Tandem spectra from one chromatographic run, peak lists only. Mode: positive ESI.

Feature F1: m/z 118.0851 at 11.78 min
**strong (50-100%)** 118.085
**weak (0-15%)** 76.932,99.041

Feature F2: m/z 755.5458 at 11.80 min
**strong (50-100%)** 752.557,753.065,753.561
**medium (15-50%)** 117.091,175.132,184.076,233.172,270.710,744.048,744.551,752.056,755.540
**weak (0-15%)** 99.076,291.220

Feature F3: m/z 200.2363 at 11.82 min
**strong (50-100%)** 200.236
**medium (15-50%)** 177.953
**weak (0-15%)** 82.936,155.969,156.974,160.074

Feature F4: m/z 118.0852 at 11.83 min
**strong (50-100%)** 118.083
**weak (0-15%)** 76.932,85.040,99.043

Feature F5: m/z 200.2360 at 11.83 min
**strong (50-100%)** 200.235
**weak (0-15%)** 161.066,178.979,182.112

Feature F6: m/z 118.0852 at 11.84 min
**strong (50-100%)** 118.085
**weak (0-15%)** 113.956

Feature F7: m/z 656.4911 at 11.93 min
**strong (50-100%)** 656.494
**medium (15-50%)** 98.979,99.079,115.078,117.085,157.122,175.135,647.985,648.448,648.487,653.559,654.607
**weak (0-15%)** 407.303,621.431

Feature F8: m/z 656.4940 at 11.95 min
**strong (50-100%)** 656.496
**medium (15-50%)** 99.080,115.075,117.092,157.122,215.166,291.233,647.980,648.494,654.635
**weak (0-15%)** 235.166,293.191,401.370,653.570

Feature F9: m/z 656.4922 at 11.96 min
**strong (50-100%)** 99.081,157.121,656.499
**medium (15-50%)** 117.088,158.124,175.133,215.158,233.174,290.723,291.222,331.250,647.972,648.481,648.993

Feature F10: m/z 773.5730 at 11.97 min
**strong (50-100%)** 184.074
**medium (15-50%)** 117.089,157.122,175.134,233.174,291.214
**weak (0-15%)** 81.069,124.996,270.704,328.755,349.263,407.304,591.540,773.584

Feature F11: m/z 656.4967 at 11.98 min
**strong (50-100%)** 157.123,656.502
**medium (15-50%)** 99.078,101.094,117.081,175.131,206.135,215.167,233.177,291.219,348.763,647.980,648.480,650.977

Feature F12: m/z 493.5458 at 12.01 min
**strong (50-100%)** 493.545
**weak (0-15%)** 103.078,191.028,227.188,233.186,239.127,242.287,269.293,270.295,324.368,475.412,478.932,484.840,491.525

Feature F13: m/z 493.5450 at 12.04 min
**strong (50-100%)** 493.545
**weak (0-15%)** 153.054,175.137,269.295,273.182,326.201,344.301,400.790,435.362,475.402,477.290,477.477,484.818,491.531

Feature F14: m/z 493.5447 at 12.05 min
**strong (50-100%)** 493.546
**weak (0-15%)** 132.114,133.085,173.155,242.284,257.202,269.257,269.286,270.290,297.184,308.294,392.750,456.228,491.538

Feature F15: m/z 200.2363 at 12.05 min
**strong (50-100%)** 200.240
**weak (0-15%)** 92.966,127.040,128.108,131.070,141.931,156.981,169.062,183.101

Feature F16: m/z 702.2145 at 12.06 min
**strong (50-100%)** 117.090,223.063,233.172,299.059,355.069,371.100,384.323,429.088,445.116,605.550
**medium (15-50%)** 175.131,285.009,339.288,665.593

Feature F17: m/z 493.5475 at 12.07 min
**strong (50-100%)** 493.543
**weak (0-15%)** 205.115,233.177,240.235,269.303,270.317,298.334,322.145,335.326,364.171,431.265,482.289,484.855,491.522

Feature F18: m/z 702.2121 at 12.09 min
**strong (50-100%)** 117.089,223.063,285.004,355.066,356.067,371.104,384.327,401.351,606.550
**medium (15-50%)** 175.132,225.043,359.032,695.524,695.845

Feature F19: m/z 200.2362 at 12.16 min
**strong (50-100%)** 200.236
**weak (0-15%)** 132.073,136.920,139.109,153.092,155.086,156.174,160.075

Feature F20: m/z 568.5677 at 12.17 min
**strong (50-100%)** 568.568
**medium (15-50%)** 282.280,565.562,565.609,566.568
**weak (0-15%)** 281.293,284.293,299.306,310.308,311.298,330.343,565.497,566.499,566.635

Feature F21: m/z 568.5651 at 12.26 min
**strong (50-100%)** 568.565
**medium (15-50%)** 282.278,312.325,565.562,566.561,566.620
**weak (0-15%)** 233.177,252.276,283.263,284.293,285.294,310.311,313.324,327.337

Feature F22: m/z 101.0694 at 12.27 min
**strong (50-100%)** 101.069
**medium (15-50%)** 98.006

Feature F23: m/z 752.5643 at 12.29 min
**strong (50-100%)** 752.565
**medium (15-50%)** 233.179,749.639
**weak (0-15%)** 115.076,117.087,184.070,339.293,361.255,444.830,613.552,744.547,748.628,749.528,750.617

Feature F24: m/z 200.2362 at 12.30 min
**strong (50-100%)** 200.238
**weak (0-15%)** 98.104,122.069,146.040,147.056,148.178,149.948,155.969,158.965,159.942,164.060,177.956

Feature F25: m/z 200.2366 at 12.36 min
**strong (50-100%)** 200.239
**weak (0-15%)** 130.096,156.952,172.068,182.964

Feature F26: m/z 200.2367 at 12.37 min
**strong (50-100%)** 200.239
**weak (0-15%)** 85.099,99.030,123.077,141.095,156.177,164.065,173.105,177.999,183.085

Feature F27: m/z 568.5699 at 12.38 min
**strong (50-100%)** 566.565,568.568
**medium (15-50%)** 282.279,283.262,284.296,310.314,312.318,565.559,566.624
**weak (0-15%)** 279.190,311.283,311.311,327.348,566.462

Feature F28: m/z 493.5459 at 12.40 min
**strong (50-100%)** 493.545
**weak (0-15%)** 147.119,166.107,253.037,254.039,269.300,309.102,365.165,366.175,421.231,422.239,477.292,478.295,491.533

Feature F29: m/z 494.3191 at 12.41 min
**strong (50-100%)** 253.042,309.103,365.168,477.297
**medium (15-50%)** 269.295,270.308,310.114,327.116,366.167,383.179,421.232,478.300,491.528
**weak (0-15%)** 254.046

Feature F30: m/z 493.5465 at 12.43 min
**strong (50-100%)** 493.544
**weak (0-15%)** 180.106,191.191,269.294,298.346,309.103,331.736,365.176,366.167,421.225,432.309,477.305,478.286,491.379

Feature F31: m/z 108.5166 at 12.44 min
**strong (50-100%)** 98.015

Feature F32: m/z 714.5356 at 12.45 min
**strong (50-100%)** 117.090,714.534
**medium (15-50%)** 99.079,157.121,175.132,233.175,262.207,282.275,290.725,291.221
**weak (0-15%)** 215.161,320.252,699.592,706.025

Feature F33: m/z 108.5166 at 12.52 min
**strong (50-100%)** 106.014,108.514

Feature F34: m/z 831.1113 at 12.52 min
**strong (50-100%)** 184.072
**medium (15-50%)** 117.090,175.130,828.682
**weak (0-15%)** 99.079,185.074,233.175,291.215,299.730,827.666,831.118

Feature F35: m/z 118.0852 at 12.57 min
**strong (50-100%)** 118.084
**weak (0-15%)** 75.052,76.930,95.014,99.043,115.958

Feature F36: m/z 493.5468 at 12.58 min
**strong (50-100%)** 493.545
**weak (0-15%)** 102.072,125.089,163.137,242.290,273.184,298.333,365.167,419.291,434.192,475.833,477.290,485.340,491.350

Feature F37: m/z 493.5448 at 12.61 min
**strong (50-100%)** 493.545
**weak (0-15%)** 242.278,269.296,270.318,298.740,300.732,309.105,341.333,370.742,479.397,490.526,491.325,491.386,491.529

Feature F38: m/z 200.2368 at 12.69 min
**strong (50-100%)** 200.234
**weak (0-15%)** 128.961,155.967,156.980,174.054,182.059

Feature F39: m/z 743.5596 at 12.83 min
**strong (50-100%)** 605.548,743.560
**medium (15-50%)** 99.079,117.090,157.121,184.074,215.163,291.218,339.283,606.556,735.039,735.548
**weak (0-15%)** 175.128,740.568

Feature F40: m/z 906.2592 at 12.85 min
**strong (50-100%)** 184.072,225.040,239.090,355.072
**medium (15-50%)** 167.055,175.135,233.171,299.060,415.038,418.999,429.089,629.549,902.642,906.258

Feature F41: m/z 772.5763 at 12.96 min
**strong (50-100%)** 184.071,772.582
**medium (15-50%)** 99.079,157.122,175.133,291.219,764.060
**weak (0-15%)** 115.076,137.103,233.179,348.763,591.548,631.571,634.581

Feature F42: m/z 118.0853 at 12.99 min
**strong (50-100%)** 118.086
**weak (0-15%)** 101.058

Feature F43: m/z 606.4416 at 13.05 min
**strong (50-100%)** 117.089,175.133,233.175
**medium (15-50%)** 81.031,115.074,186.122,204.155,215.144,244.162,291.221,299.730,447.289,603.550,604.581

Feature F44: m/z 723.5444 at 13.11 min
**strong (50-100%)** 117.091,175.134,723.541
**medium (15-50%)** 233.176,291.220,299.735,328.749,605.556,685.440,714.866,715.530,716.525,717.184,720.882

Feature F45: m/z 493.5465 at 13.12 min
**strong (50-100%)** 493.546
**weak (0-15%)** 171.015,242.295,267.288,269.296,270.309,300.224,365.147,373.723,447.938,475.447,477.301,478.388,491.215

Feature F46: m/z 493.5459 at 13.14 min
**strong (50-100%)** 493.546
**weak (0-15%)** 153.129,226.157,242.281,269.295,270.309,296.334,297.155,309.108,351.146,406.148,454.337,491.446,491.536

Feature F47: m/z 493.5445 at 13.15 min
**strong (50-100%)** 493.545
**weak (0-15%)** 218.891,242.284,243.287,268.301,269.296,270.309,282.276,309.341,365.163,393.249,475.822,477.290,490.719

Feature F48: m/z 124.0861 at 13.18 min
**strong (50-100%)** 124.086
**weak (0-15%)** 83.055

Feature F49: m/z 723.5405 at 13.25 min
**strong (50-100%)** 117.091,175.132,233.175,605.539,723.541
**medium (15-50%)** 108.086,115.073,291.219,606.547,685.431,715.029,715.529,720.537,720.870

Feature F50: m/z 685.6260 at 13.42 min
**strong (50-100%)** 117.089,384.322,386.340,667.620
**medium (15-50%)** 157.119,175.132,233.174,387.345,401.348,403.373,668.620,669.617,682.604,685.627

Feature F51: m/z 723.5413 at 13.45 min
**strong (50-100%)** 117.090,175.131,233.173,606.553,723.537
**medium (15-50%)** 101.095,115.073,291.221,299.728,605.553,685.426,715.029,715.200,721.201

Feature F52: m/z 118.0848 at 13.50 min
**strong (50-100%)** 118.087
**weak (0-15%)** 75.054,110.959

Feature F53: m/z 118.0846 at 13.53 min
**strong (50-100%)** 118.086
**medium (15-50%)** 76.931

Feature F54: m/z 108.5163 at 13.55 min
**strong (50-100%)** 82.065,83.052

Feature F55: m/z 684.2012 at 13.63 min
**strong (50-100%)** 117.089,175.132,239.092,355.070,359.027,429.094,663.454,664.451,684.200
**medium (15-50%)** 233.173,430.088,496.276,607.403,608.385

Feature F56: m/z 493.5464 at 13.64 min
**strong (50-100%)** 493.547
**weak (0-15%)** 101.071,269.297,270.312,271.322,352.250,368.842,421.228,478.235,479.383,479.437,484.815,491.306,491.526

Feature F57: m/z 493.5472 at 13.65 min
**strong (50-100%)** 493.547
**weak (0-15%)** 177.101,239.119,242.273,269.295,270.317,415.358,475.292,475.864,479.396,491.527

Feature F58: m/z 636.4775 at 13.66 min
**strong (50-100%)** 117.089,175.132,233.176
**medium (15-50%)** 81.030,99.080,115.074,186.121,215.150,244.166,313.203,329.251,349.259,627.979,634.588

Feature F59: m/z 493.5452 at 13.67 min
**strong (50-100%)** 493.546
**weak (0-15%)** 133.085,141.128,214.141,242.283,269.292,270.313,322.127,454.115,461.426,477.436,485.330,490.492,491.432

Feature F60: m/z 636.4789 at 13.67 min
**strong (50-100%)** 117.091,175.133
**medium (15-50%)** 87.043,101.095,115.075,176.137,215.139,233.174,244.168,291.217,299.733,407.302,627.977,634.600

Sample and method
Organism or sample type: Homo sapiens
Mass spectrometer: maXis
Study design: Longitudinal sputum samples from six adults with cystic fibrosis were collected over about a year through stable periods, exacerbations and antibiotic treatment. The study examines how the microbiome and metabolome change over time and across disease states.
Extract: ethyl acetate and methanol
Material: sputum
Method: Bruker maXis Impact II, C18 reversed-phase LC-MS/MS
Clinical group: cystic fibrosis
Dataset: Longitudinal CF Sputum Samples
Accession: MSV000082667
